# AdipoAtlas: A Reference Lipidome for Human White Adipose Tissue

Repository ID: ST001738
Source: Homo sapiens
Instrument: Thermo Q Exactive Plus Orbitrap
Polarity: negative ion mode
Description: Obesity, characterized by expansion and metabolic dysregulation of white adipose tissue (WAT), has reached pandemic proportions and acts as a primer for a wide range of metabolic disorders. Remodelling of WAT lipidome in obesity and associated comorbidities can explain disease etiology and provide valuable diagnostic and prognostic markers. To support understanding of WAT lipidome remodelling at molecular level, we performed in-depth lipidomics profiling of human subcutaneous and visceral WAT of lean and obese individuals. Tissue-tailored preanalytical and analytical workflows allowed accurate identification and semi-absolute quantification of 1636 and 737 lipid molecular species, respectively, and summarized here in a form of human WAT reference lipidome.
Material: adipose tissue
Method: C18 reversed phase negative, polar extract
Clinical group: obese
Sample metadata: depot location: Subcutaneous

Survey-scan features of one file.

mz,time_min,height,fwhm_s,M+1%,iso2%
478.367,10.18,8.1e6,10,29,31
505.386,10.18,2.5e6,10,28,4
442.390,10.18,1.9e6,10,27,5
281.248,10.19,3.7e6,9,20,-
134.865,10.19,1.4e6,6,-,-
112.985,10.20,3.3e6,14,-,-
174.956,10.21,3.3e6,6,-,-
132.868,10.24,2.6e6,8,-,-
158.975,10.24,1.7e6,13,-,-
134.865,10.25,1.4e6,9,-,-
112.986,10.37,2.9e6,3,-,-
134.865,10.37,1.5e6,28,-,-
132.868,10.37,2.4e6,7,-,-
174.956,10.43,3.2e6,8,-,-
132.868,10.44,2.4e6,11,-,-
212.075,10.52,1.4e6,7,-,-
212.075,10.56,1.4e6,3,-,-
132.868,10.59,2.4e6,5,-,-
112.986,10.62,3.3e6,13,-,-
112.986,10.70,3.2e6,3,-,-
212.075,10.71,1.5e6,4,-,-
132.868,10.74,2.6e6,15,-,-
212.075,10.78,1.4e6,2,-,-
212.075,10.81,1.5e6,6,-,-
112.986,10.87,3.3e6,8,-,-
174.956,11.01,3.3e6,34,-,-
132.868,11.03,2.5e6,11,-,-
212.075,11.04,1.5e6,5,-,-
112.986,11.07,3.2e6,2,-,-
112.986,11.08,3.3e6,7,-,-
174.956,11.13,3.3e6,12,-,-
212.075,11.20,1.5e6,11,-,-
112.986,11.27,3.3e6,4,-,-
174.956,11.28,3.3e6,24,-,-
112.986,11.29,3.4e6,6,-,-
242.943,11.33,1.4e6,70,-,-
112.986,11.46,3.4e6,9,-,-
212.075,11.53,1.5e6,6,-,-
132.868,11.55,2.4e6,3,-,-
242.943,11.56,1.4e6,15,-,-
112.986,11.57,3.3e6,8,-,-
112.986,11.61,3.3e6,2,-,-
212.075,11.65,1.6e6,6,-,-
242.943,11.72,1.4e6,60,-,-
112.986,11.73,3.5e6,4,-,-
112.986,11.76,3.4e6,5,-,-
212.075,11.76,1.5e6,5,-,-
132.868,11.77,2.7e6,15,-,-
472.401,11.84,1.7e7,10,29,4
462.372,11.84,3.6e6,11,30,31
212.075,11.86,1.5e6,3,-,-
134.865,11.88,1.4e6,25,-,-
174.956,11.91,3.4e6,29,-,-
112.986,11.91,3.4e6,3,-,-
248.960,11.92,1.6e6,109,-,-
112.986,11.93,3.4e6,8,-,-
212.075,11.96,1.6e6,6,-,-
112.986,11.97,3.4e6,9,-,-
112.986,11.99,3.4e6,2,-,-
212.075,12.09,1.5e6,7,-,-
248.960,12.10,1.6e6,22,-,-
212.075,12.13,1.6e6,5,-,-
112.986,12.15,3.3e6,4,-,-
174.956,12.17,3.3e6,8,-,-
132.868,12.22,3.2e6,17,-,-
134.865,12.22,3.1e6,9,-,-
132.868,12.25,3.1e6,2,-,-
158.975,12.27,1.4e6,6,-,-
212.075,12.30,1.6e6,11,-,-
174.956,12.33,3.4e6,7,-,-
112.986,12.41,3.4e6,4,-,-
132.868,12.44,2.6e6,8,-,-
212.075,12.46,1.4e6,6,-,-
112.986,12.48,3.5e6,5,-,-
132.868,12.54,2.6e6,7,-,-
248.960,12.62,1.6e6,12,-,-
112.986,12.63,3.5e6,8,-,-
132.868,12.67,2.6e6,6,-,-
212.075,12.69,1.5e6,6,-,-
112.986,12.73,3.6e6,2,-,-
248.960,12.73,1.7e6,34,-,-
242.943,12.73,1.4e6,10,-,-
132.868,12.75,2.6e6,2,-,-
212.075,12.77,1.5e6,4,-,-
212.075,12.82,1.6e6,4,-,-
691.503,12.89,2.1e6,15,-,-
132.868,12.91,2.5e6,3,-,-
112.986,12.92,3.0e6,5,-,-
850.553,12.92,2.2e6,9,50,14
134.865,12.98,1.4e6,34,-,-
212.075,12.99,1.6e6,16,-,-
112.986,13.00,3.2e6,6,-,-
132.868,13.05,2.7e6,7,-,-
112.986,13.08,3.4e6,7,-,-
242.943,13.11,1.4e6,24,-,-
132.868,13.12,2.6e6,8,-,-
112.986,13.17,3.6e6,9,-,-
248.960,13.25,1.6e6,13,-,-
112.986,13.26,3.4e6,3,-,-
212.075,13.34,1.6e6,3,-,-
688.500,13.36,6.1e6,11,41,9
678.472,13.36,1.3e6,11,41,29
756.488,13.36,1.3e6,10,40,9
132.868,13.44,2.7e6,11,-,-
174.956,13.46,3.2e6,60,-,-
112.985,13.50,3.7e6,2,-,-
112.986,13.55,3.7e6,4,-,-
112.986,13.61,3.6e6,5,-,-
132.868,13.62,2.7e6,5,-,-
212.075,13.68,1.5e6,3,-,-
248.960,13.69,1.8e6,21,-,-
242.943,13.69,1.4e6,45,-,-
112.986,13.75,3.6e6,2,-,-
212.075,13.76,1.6e6,5,-,-
112.986,13.77,3.8e6,3,-,-
132.868,13.79,2.8e6,3,-,-
212.075,13.81,1.5e6,4,-,-
112.986,13.82,3.8e6,10,-,-
248.960,13.82,1.9e6,19,-,-
212.075,13.87,1.6e6,8,-,-
132.868,13.93,2.8e6,15,-,-
316.948,13.93,1.5e6,346,-,-
112.986,13.94,3.5e6,3,-,-
112.986,14.04,3.8e6,4,-,-
112.986,14.06,3.6e6,2,-,-
248.960,14.10,1.8e6,2,-,-
212.075,14.10,1.5e6,8,-,-
132.868,14.13,2.8e6,8,-,-
112.986,14.16,3.9e6,4,-,-
132.868,14.20,2.9e6,5,-,-
134.865,14.20,1.5e6,59,-,-
112.986,14.22,3.5e6,2,-,-
212.075,14.23,1.4e6,4,-,-
112.986,14.25,3.8e6,5,-,-
212.075,14.27,1.5e6,2,-,-
248.960,14.28,1.8e6,84,-,-
212.075,14.31,1.6e6,3,-,-
134.865,14.32,1.3e6,2,-,-
112.985,14.33,3.8e6,6,-,-
132.868,14.39,2.8e6,13,-,-
134.865,14.40,1.4e6,6,-,-
212.075,14.41,1.6e6,8,-,-
526.448,14.42,1.1e7,11,34,6
516.419,14.43,2.8e6,11,31,30
134.865,14.43,1.4e6,5,-,-
112.985,14.49,3.7e6,4,-,-
134.865,14.49,1.3e6,7,-,-
112.985,14.53,3.8e6,7,-,-
112.985,14.57,3.5e6,3,-,-
112.985,14.60,3.4e6,10,-,-
212.075,14.60,1.7e6,13,-,-
132.868,14.63,2.7e6,6,-,-
134.865,14.64,1.3e6,13,-,-
719.534,14.66,2.7e6,14,42,10
132.868,14.67,2.6e6,6,-,-
212.075,14.74,1.6e6,4,-,-
132.868,14.75,2.4e6,3,-,-
132.868,14.84,2.4e6,9,-,-
745.550,14.91,3.5e6,15,44,11
134.865,14.97,1.3e6,5,-,-
212.075,14.99,1.7e6,3,-,-
528.463,15.01,1.7e7,12,33,-
112.986,15.01,3.1e6,2,-,-
518.434,15.01,3.1e6,13,-,-
134.865,15.02,1.3e6,7,-,-
132.868,15.04,2.6e6,11,-,-
212.075,15.04,1.8e6,5,-,-
134.865,15.07,1.3e6,5,-,-
112.985,15.08,3.4e6,5,-,-
112.985,15.10,3.4e6,5,-,-
212.075,15.11,1.6e6,5,-,-
132.868,15.12,3.0e6,6,-,-
112.986,15.20,3.7e6,2,-,-
212.075,15.21,1.6e6,5,-,-
112.985,15.22,3.8e6,3,-,-
132.868,15.22,3.1e6,8,-,-
134.865,15.22,2.0e6,9,-,-
112.986,15.26,3.9e6,3,-,-
112.986,15.29,3.8e6,4,-,-
132.868,15.31,3.1e6,9,-,-
134.865,15.31,1.6e6,13,-,-
212.075,15.31,1.6e6,4,-,-
212.075,15.38,1.7e6,6,-,-
132.868,15.41,2.5e6,3,-,-
212.075,15.46,1.6e6,4,-,-
733.550,15.48,1.6e6,13,42,9
132.868,15.52,2.2e6,3,-,-
248.960,15.54,1.4e6,3,-,-
112.986,15.56,3.3e6,2,-,-
112.985,15.58,3.4e6,3,-,-
212.075,15.62,1.6e6,6,-,-
132.868,15.65,2.5e6,3,-,-
112.985,15.67,3.4e6,7,-,-
212.075,15.73,1.6e6,6,-,-
112.986,15.74,3.4e6,3,-,-
112.986,15.76,3.5e6,2,-,-
112.985,15.80,4.1e6,4,-,-
132.868,15.81,2.9e6,10,-,-
212.075,15.83,1.5e6,3,-,-
134.865,15.84,1.9e6,26,-,-
